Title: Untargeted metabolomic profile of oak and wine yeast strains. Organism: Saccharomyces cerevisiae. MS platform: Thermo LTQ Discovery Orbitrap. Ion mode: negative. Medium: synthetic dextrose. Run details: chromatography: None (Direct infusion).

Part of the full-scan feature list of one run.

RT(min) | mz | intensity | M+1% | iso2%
0.06 | 486.025 | 4.8e4 | - | -
0.06 | 399.748 | 2.8e4 | - | -
0.07 | 367.106 | 1.6e6 | - | -
0.07 | 366.110 | 3.5e5 | - | -
0.07 | 283.030 | 2.7e5 | - | -
0.07 | 141.017 | 1.8e5 | - | -
0.07 | 381.232 | 1.3e5 | - | -
0.07 | 139.008 | 7.4e4 | - | -
0.07 | 274.897 | 6.2e4 | - | -
0.07 | 261.060 | 6.0e4 | - | -
0.07 | 411.243 | 4.5e4 | - | -
0.08 | 307.195 | 1.6e6 | 15 | 5
0.08 | 293.180 | 1.0e6 | 16 | -
0.08 | 279.164 | 6.8e5 | - | -
0.08 | 359.120 | 5.5e5 | - | -
0.08 | 277.024 | 4.9e5 | - | -
0.08 | 337.206 | 1.9e5 | - | -
0.08 | 323.191 | 1.8e5 | - | -
0.08 | 260.874 | 1.7e5 | - | -
0.08 | 320.988 | 1.6e5 | - | -
0.08 | 153.018 | 1.3e5 | - | -
0.08 | 254.866 | 1.3e5 | - | -
0.08 | 389.038 | 1.2e5 | - | -
0.08 | 212.946 | 1.2e5 | - | -
0.08 | 59.014 | 1.1e5 | - | -
0.08 | 178.973 | 1.1e5 | - | -
0.08 | 201.038 | 7.1e4 | - | -
0.08 | 425.258 | 6.1e4 | - | -
0.09 | 96.960 | 1.2e7 | - | -
0.09 | 299.006 | 5.8e5 | - | -
0.09 | 479.070 | 3.2e5 | - | -
0.09 | 418.956 | 3.0e5 | - | -
0.09 | 238.901 | 1.3e5 | - | -
0.09 | 315.255 | 2.9e4 | - | -
0.10 | 677.498 | 7.5e4 | - | -
0.10 | 195.808 | 3.4e4 | - | -
0.11 | 265.148 | 4.5e5 | 14 | -
0.11 | 339.201 | 9.5e4 | - | -
0.11 | 253.218 | 6.5e4 | - | -
0.11 | 196.932 | 6.2e4 | - | -
0.11 | 87.009 | 5.6e4 | - | -
0.11 | 451.330 | 3.2e4 | - | -
0.11 | 251.097 | 3.1e4 | - | -
0.12 | 194.928 | 3.1e6 | - | -
0.12 | 255.233 | 2.9e6 | 14 | -
0.12 | 283.265 | 2.6e6 | - | -
0.12 | 227.202 | 1.8e6 | - | -
0.12 | 89.025 | 5.6e5 | - | -
0.12 | 71.014 | 3.3e5 | - | -
0.12 | 78.959 | 3.3e5 | - | -
0.12 | 119.036 | 2.4e5 | - | -
0.12 | 325.185 | 1.7e5 | - | -
0.12 | 174.938 | 1.4e5 | - | -
0.12 | 118.981 | 1.4e5 | - | -
0.12 | 241.218 | 1.1e5 | - | -
0.12 | 297.244 | 9.5e4 | - | -
0.12 | 95.014 | 6.8e4 | - | -
0.12 | 330.851 | 5.3e4 | - | -
0.12 | 474.779 | 4.4e4 | - | -
0.12 | 297.154 | 4.1e4 | - | -
0.12 | 699.882 | 4.1e4 | - | -
0.12 | 295.176 | 3.8e4 | - | -
0.12 | 220.974 | 3.1e4 | - | -
0.13 | 59.014 | 2.0e5 | - | -
0.13 | 199.171 | 6.6e4 | - | -
0.13 | 299.260 | 5.9e4 | - | -
0.13 | 171.140 | 3.3e4 | - | -
0.14 | 96.961 | 2.0e7 | 0 | 4
0.14 | 113.025 | 5.2e5 | - | -
0.14 | 456.809 | 3.9e5 | - | -
0.14 | 314.878 | 2.6e5 | - | -
0.14 | 196.924 | 2.4e5 | - | -
0.14 | 85.030 | 1.5e5 | - | -
0.14 | 97.960 | 1.3e5 | - | -
0.14 | 311.169 | 1.2e5 | - | -
0.14 | 292.896 | 9.5e4 | - | -
0.14 | 434.828 | 9.1e4 | - | -
0.14 | 434.835 | 7.9e4 | - | -
0.14 | 269.213 | 7.8e4 | - | -
0.14 | 294.887 | 6.1e4 | - | -
0.14 | 353.202 | 4.0e4 | - | -
0.14 | 216.910 | 5.6e6 | - | -
0.14 | 79.958 | 3.3e6 | - | -
0.14 | 336.860 | 1.5e6 | - | -
0.14 | 352.834 | 4.3e5 | - | -
0.14 | 228.205 | 2.4e5 | - | -
0.14 | 338.855 | 2.0e5 | - | -
0.14 | 81.954 | 9.7e4 | - | -
0.14 | 218.914 | 8.2e4 | - | -
0.14 | 217.909 | 7.4e4 | - | -
0.14 | 271.228 | 5.9e4 | - | -
0.14 | 374.854 | 5.4e4 | - | -
0.14 | 143.108 | 4.3e4 | - | -
0.15 | 472.783 | 2.0e5 | - | -
0.15 | 269.249 | 1.0e5 | - | -
0.15 | 450.800 | 4.3e4 | - | -
0.15 | 285.272 | 3.8e4 | - | -
0.16 | 232.884 | 6.3e5 | - | -
0.16 | 218.906 | 3.7e5 | - | -
0.16 | 354.830 | 8.3e4 | - | -
0.16 | 236.894 | 7.8e4 | - | -
0.16 | 276.877 | 5.5e4 | - | -
0.16 | 368.807 | 5.0e4 | - | -
0.16 | 576.758 | 3.3e4 | - | -
0.16 | 311.296 | 3.1e4 | - | -
0.16 | 488.757 | 2.9e4 | - | -
0.16 | 95.952 | 2.1e4 | - | -
0.17 | 101.025 | 5.2e5 | - | -
0.17 | 96.964 | 6.7e4 | - | -
0.17 | 458.804 | 5.7e4 | - | -
0.17 | 234.879 | 4.6e4 | - | -
0.17 | 83.014 | 3.8e4 | - | -
0.18 | 156.927 | 6.9e4 | - | -
0.18 | 148.992 | 5.7e4 | - | -
0.19 | 174.948 | 1.2e5 | - | -
0.19 | 216.929 | 1.0e5 | - | -
0.19 | 196.862 | 3.3e4 | - | -
0.19 | 190.964 | 2.4e5 | - | -
0.19 | 358.842 | 1.7e5 | - | -
0.19 | 108.997 | 1.5e5 | - | -
0.19 | 206.938 | 5.5e4 | - | -
0.19 | 75.009 | 3.0e4 | - | -
0.20 | 178.964 | 7.8e5 | - | -
0.20 | 216.919 | 4.4e5 | - | -
0.20 | 118.943 | 3.3e5 | - | -
0.20 | 161.046 | 2.4e5 | - | -
0.20 | 208.974 | 2.3e5 | - | -
0.20 | 143.036 | 1.6e5 | - | -
0.20 | 434.930 | 1.3e5 | - | -
0.20 | 389.038 | 9.5e4 | - | -
0.20 | 254.875 | 7.1e4 | - | -
0.20 | 232.893 | 6.2e4 | - | -
0.20 | 190.973 | 5.8e4 | - | -
0.20 | 240.888 | 5.6e4 | - | -
0.20 | 487.056 | 4.4e4 | - | -
0.20 | 285.020 | 3.1e4 | - | -
0.21 | 277.034 | 5.9e5 | 6 | -
0.21 | 277.024 | 5.9e5 | - | -
0.21 | 238.892 | 4.4e5 | - | -
0.21 | 238.985 | 2.5e5 | - | -
0.21 | 254.866 | 2.2e5 | - | -
0.21 | 238.901 | 1.9e5 | - | -
0.21 | 374.816 | 9.2e4 | - | -
0.21 | 380.825 | 7.0e4 | - | -
0.21 | 134.917 | 7.0e4 | - | -
0.21 | 224.948 | 7.0e4 | - | -
0.21 | 194.947 | 4.2e4 | - | -
0.21 | 419.959 | 3.4e4 | - | -
0.21 | 397.025 | 3.1e4 | - | -
0.22 | 495.044 | 8.1e4 | - | -
0.22 | 456.911 | 7.4e4 | - | -
0.22 | 125.025 | 5.0e4 | - | -
0.22 | 369.972 | 4.9e4 | - | -
0.22 | 149.046 | 3.9e4 | - | -
0.23 | 260.874 | 2.3e5 | - | -
0.23 | 285.010 | 1.4e5 | - | -
0.23 | 314.980 | 1.2e5 | - | -
0.23 | 178.973 | 1.2e5 | - | -
0.23 | 299.015 | 7.1e4 | - | -
0.23 | 396.799 | 6.1e4 | - | -
0.23 | 254.959 | 4.8e4 | - | -
0.23 | 359.120 | 4.8e5 | 14 | -
0.23 | 366.110 | 3.6e5 | - | -
0.23 | 501.052 | 1.2e5 | - | -
0.23 | 85.030 | 1.0e5 | - | -
0.23 | 440.937 | 9.0e4 | - | -
0.23 | 201.039 | 7.8e4 | - | -
0.23 | 141.054 | 5.7e4 | - | -
0.23 | 460.003 | 5.2e4 | - | -
0.23 | 467.991 | 4.8e4 | - | -
0.23 | 318.121 | 3.0e4 | - | -
0.24 | 367.106 | 1.7e6 | 12 | 2
0.24 | 179.057 | 8.4e5 | - | -
0.24 | 212.946 | 1.7e5 | - | -
0.24 | 153.018 | 1.6e5 | - | -
0.24 | 276.848 | 1.5e5 | - | -
0.24 | 320.988 | 1.5e5 | - | -
0.24 | 336.962 | 7.3e4 | - | -
0.24 | 247.064 | 6.9e4 | - | -
0.24 | 186.930 | 6.2e4 | - | -
0.24 | 187.042 | 6.1e4 | - | -
0.24 | 307.085 | 5.2e4 | - | -
0.24 | 238.994 | 4.3e4 | - | -
0.24 | 156.991 | 4.2e4 | - | -
0.24 | 396.251 | 4.2e4 | - | -
0.24 | 168.991 | 4.1e4 | - | -
0.24 | 80.966 | 3.5e4 | - | -
0.25 | 283.030 | 3.0e5 | - | -
0.25 | 141.018 | 2.5e5 | - | -
0.25 | 361.008 | 1.6e5 | - | -
0.25 | 282.034 | 8.0e4 | - | -
0.25 | 302.977 | 4.1e4 | - | -
0.26 | 131.036 | 7.1e4 | - | -
0.26 | 360.012 | 5.7e4 | - | -
0.26 | 127.949 | 5.6e4 | - | -
0.26 | 261.060 | 5.4e4 | - | -
0.26 | 112.938 | 4.5e4 | - | -
0.27 | 395.248 | 1.7e5 | - | -
0.27 | 139.008 | 9.9e4 | - | -
0.27 | 228.919 | 7.8e4 | - | -
